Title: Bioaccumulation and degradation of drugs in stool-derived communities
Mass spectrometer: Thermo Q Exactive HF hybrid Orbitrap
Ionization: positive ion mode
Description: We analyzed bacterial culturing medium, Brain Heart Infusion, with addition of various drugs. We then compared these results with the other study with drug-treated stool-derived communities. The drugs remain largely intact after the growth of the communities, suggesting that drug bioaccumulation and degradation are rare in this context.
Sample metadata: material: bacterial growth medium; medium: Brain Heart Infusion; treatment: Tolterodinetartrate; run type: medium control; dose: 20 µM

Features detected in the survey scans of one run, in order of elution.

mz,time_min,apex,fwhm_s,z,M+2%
285.894,0.34,4.4e6,2,-,-
72.081,0.34,4.2e6,3,-,-
464.723,0.34,3.3e6,1,1,22
336.803,0.34,3.2e6,1,-,-
238.228,0.34,2.5e6,1,-,-
235.913,0.34,2.4e6,1,-,-
140.962,0.34,2.3e6,2,1,92
88.076,0.34,2.2e6,1,-,-
111.969,0.34,1.9e6,1,-,-
145.979,0.34,1.6e6,1,-,-
211.200,0.34,1.6e6,1,-,-
286.892,0.34,1.5e6,2,-,-
366.798,0.34,1.4e6,1,-,-
145.954,0.34,1.3e6,2,-,-
100.933,0.34,1.0e6,2,-,-
130.098,0.34,9.7e5,2,-,-
95.974,0.34,9.3e5,2,-,-
96.081,0.34,9.1e5,2,-,-
462.727,0.34,7.5e5,1,1,-
89.060,0.34,6.7e5,3,-,-
129.102,0.34,6.2e5,2,-,-
114.964,0.34,6.2e5,1,-,-
137.107,0.34,6.0e5,1,-,-
146.974,0.34,6.0e5,1,-,-
334.807,0.34,5.9e5,1,-,-
314.850,0.34,5.8e5,2,-,-
368.793,0.34,4.7e5,1,-,-
119.090,0.34,4.3e5,5,-,-
363.801,0.34,4.3e5,1,-,-
362.803,0.34,4.2e5,2,-,-
163.991,0.34,3.9e5,2,-,-
98.972,0.34,3.3e5,2,-,-
326.920,0.34,3.4e6,3,-,-
118.065,0.34,2.9e6,7,-,-
181.988,0.34,2.5e6,7,-,-
405.824,0.34,1.8e6,2,-,-
364.798,0.34,1.8e6,2,-,-
303.904,0.34,1.7e6,2,-,-
72.938,0.34,1.5e6,2,-,-
313.144,0.34,1.4e6,13,-,-
407.825,0.34,1.3e6,2,-,-
291.885,0.34,1.0e6,2,-,-
128.951,0.34,1.0e6,5,-,-
327.919,0.34,9.2e5,3,-,-
116.972,0.34,8.9e5,1,-,-
130.967,0.34,7.5e5,3,-,-
212.074,0.34,6.6e5,1,-,-
147.977,0.34,6.4e5,1,-,-
309.895,0.34,5.4e5,2,-,-
503.754,0.34,4.9e5,2,-,-
112.956,0.34,4.6e5,3,-,-
623.684,0.34,4.6e5,2,-,-
313.929,0.34,4.5e5,3,-,-
96.962,0.34,4.2e5,3,-,-
98.962,0.34,3.9e5,3,-,-
210.059,0.34,3.8e5,3,-,-
390.838,0.34,3.8e5,1,-,-
361.819,0.34,3.7e5,1,-,-
127.098,0.34,3.5e5,2,-,-
218.154,0.34,3.3e5,5,-,-
114.957,0.34,3.2e5,1,-,-
86.097,0.35,2.9e6,2,1,-
110.522,0.35,1.3e6,2,-,-
107.071,0.35,1.1e6,13,-,-
332.911,0.35,9.3e5,3,-,-
129.959,0.35,8.1e5,7,-,-
137.000,0.35,6.8e5,7,-,-
377.830,0.35,5.1e5,2,-,-
177.980,0.35,5.0e5,3,-,-
125.972,0.35,4.3e5,5,-,-
137.988,0.35,4.1e5,8,-,-
538.723,0.35,3.1e5,2,-,-
589.397,0.36,3.0e6,2,1,7
90.055,0.36,2.0e6,6,-,-
536.166,0.36,2.0e6,2,1,26
166.098,0.36,1.6e6,3,-,-
180.160,0.36,1.6e6,5,-,-
142.991,0.36,1.1e6,5,-,-
433.820,0.36,1.0e6,3,-,-
680.481,0.36,7.3e5,2,1,-
708.512,0.36,6.3e5,2,-,-
610.184,0.36,5.8e5,1,-,-
163.965,0.36,4.4e5,3,-,-
219.973,0.36,3.4e5,4,-,-
111.522,0.36,3.3e5,2,-,-
195.994,0.36,3.0e5,3,-,-
400.845,0.36,6.4e5,3,-,-
70.066,0.36,4.7e5,4,-,-
419.316,0.36,4.7e5,3,-,-
391.284,0.36,4.3e5,2,-,-
663.455,0.36,4.2e5,2,-,-
654.332,0.36,3.1e5,2,-,-
488.194,0.37,8.1e5,2,-,-
374.254,0.37,4.3e5,2,-,-
125.071,0.38,1.9e6,3,-,-
205.144,0.38,1.5e6,1,-,-
358.202,0.38,1.0e6,2,-,-
477.365,0.38,9.7e5,2,-,-
605.392,0.38,8.9e5,2,-,-
660.578,0.38,5.6e5,2,1,-
325.201,0.38,5.4e5,2,-,-
207.138,0.38,5.3e5,2,-,-
207.124,0.38,4.5e5,4,-,-
537.535,0.38,3.8e5,4,-,-
403.292,0.38,3.7e5,2,-,-
351.235,0.38,2.8e6,2,1,-
60.045,0.38,2.1e6,4,-,-
87.045,0.38,1.9e6,2,-,-
338.342,0.38,1.7e6,2,-,-
220.170,0.38,9.7e5,2,-,-
158.154,0.38,6.3e5,4,-,-
255.159,0.38,5.0e5,2,-,-
384.347,0.38,4.6e5,4,-,-
225.149,0.38,3.8e5,2,-,-
329.005,0.38,3.6e5,5,-,-
244.154,0.38,3.3e5,2,-,-
559.166,0.39,3.7e6,2,1,14
600.192,0.39,3.4e6,2,1,24
179.154,0.39,2.1e6,2,-,-
213.139,0.39,1.9e6,2,-,-
239.128,0.39,8.4e5,3,-,-
163.075,0.39,5.9e5,2,-,-
140.107,0.39,5.4e5,2,-,-
188.128,0.39,4.8e5,2,-,-
598.197,0.39,4.7e5,2,-,-
393.220,0.39,4.6e5,2,-,-
426.230,0.40,2.9e6,2,-,-
172.956,0.40,2.8e6,2,-,-
454.262,0.40,2.7e6,2,-,-
472.236,0.40,2.1e6,2,-,-
130.050,0.40,1.9e6,2,-,-
500.267,0.40,1.9e6,2,-,-
359.316,0.40,1.7e6,2,-,-
248.148,0.40,1.5e6,2,2,-
135.092,0.40,1.4e6,2,-,-
217.107,0.40,1.2e6,3,-,-
147.113,0.40,1.0e6,4,-,-
188.001,0.40,9.2e5,2,-,-
175.119,0.40,9.0e5,4,-,-
178.123,0.40,8.7e5,2,-,-
174.953,0.40,7.9e5,2,-,-
424.364,0.40,6.9e5,2,-,-
376.342,0.40,6.8e5,2,-,-
213.983,0.40,6.6e5,2,-,-
641.270,0.40,5.9e5,2,-,-
165.139,0.40,5.9e5,2,-,-
199.975,0.40,5.6e5,2,-,-
228.008,0.40,5.3e5,5,-,-
341.305,0.40,4.0e5,2,-,-
290.186,0.40,3.5e5,2,-,-
531.134,0.40,4.5e6,2,1,-
572.161,0.40,4.4e6,2,1,24
222.185,0.40,4.3e6,3,-,-
331.285,0.40,4.2e6,2,1,-
355.284,0.40,3.5e6,2,-,-
234.132,0.40,2.8e6,2,-,-
373.295,0.40,2.8e6,2,-,-
369.246,0.40,2.3e6,2,-,-
250.165,0.40,1.6e6,2,-,-
348.311,0.40,1.4e6,3,-,-
226.012,0.40,1.2e6,7,-,-
313.274,0.40,8.0e5,2,-,-
64.016,0.40,7.8e5,2,-,-
570.165,0.40,5.7e5,2,-,-
468.390,0.40,5.5e5,2,-,-
341.924,0.40,3.6e5,5,-,-
119.086,0.41,3.6e6,3,-,-
345.264,0.41,3.3e6,2,-,-
395.277,0.41,2.6e6,1,-,-
401.240,0.41,2.3e6,1,-,-
229.134,0.41,1.1e6,3,-,-
164.107,0.41,1.0e6,2,-,-
150.091,0.41,9.7e5,3,-,-
262.075,0.41,6.8e5,2,-,-
228.196,0.41,5.3e5,3,-,-
177.102,0.41,4.1e5,10,-,-
138.091,0.42,3.0e6,2,-,-
151.075,0.42,2.7e6,1,-,-
146.060,0.42,1.5e6,2,-,-
251.185,0.42,1.2e6,2,-,-
218.118,0.42,1.2e6,2,-,-
91.055,0.42,1.1e6,1,-,-
267.170,0.42,1.1e6,2,-,-
236.128,0.42,9.0e5,2,-,-
184.097,0.42,6.3e5,2,-,-
208.097,0.42,6.0e5,2,-,-
193.097,0.42,6.0e5,5,-,-
120.066,0.42,5.3e5,14,-,-
193.170,0.42,4.0e6,1,-,-
81.813,0.42,3.4e6,2,-,-
111.021,0.42,3.2e6,6,-,-
110.522,0.42,2.8e6,2,-,-
224.012,0.42,2.7e6,6,-,-
181.134,0.42,2.7e6,2,-,-
284.201,0.42,2.4e6,1,-,-
207.186,0.42,2.2e6,1,-,-
223.988,0.42,1.9e6,13,-,-
368.127,0.42,1.9e6,1,-,-
422.347,0.42,1.6e6,2,-,-
285.893,0.42,1.4e6,4,-,-
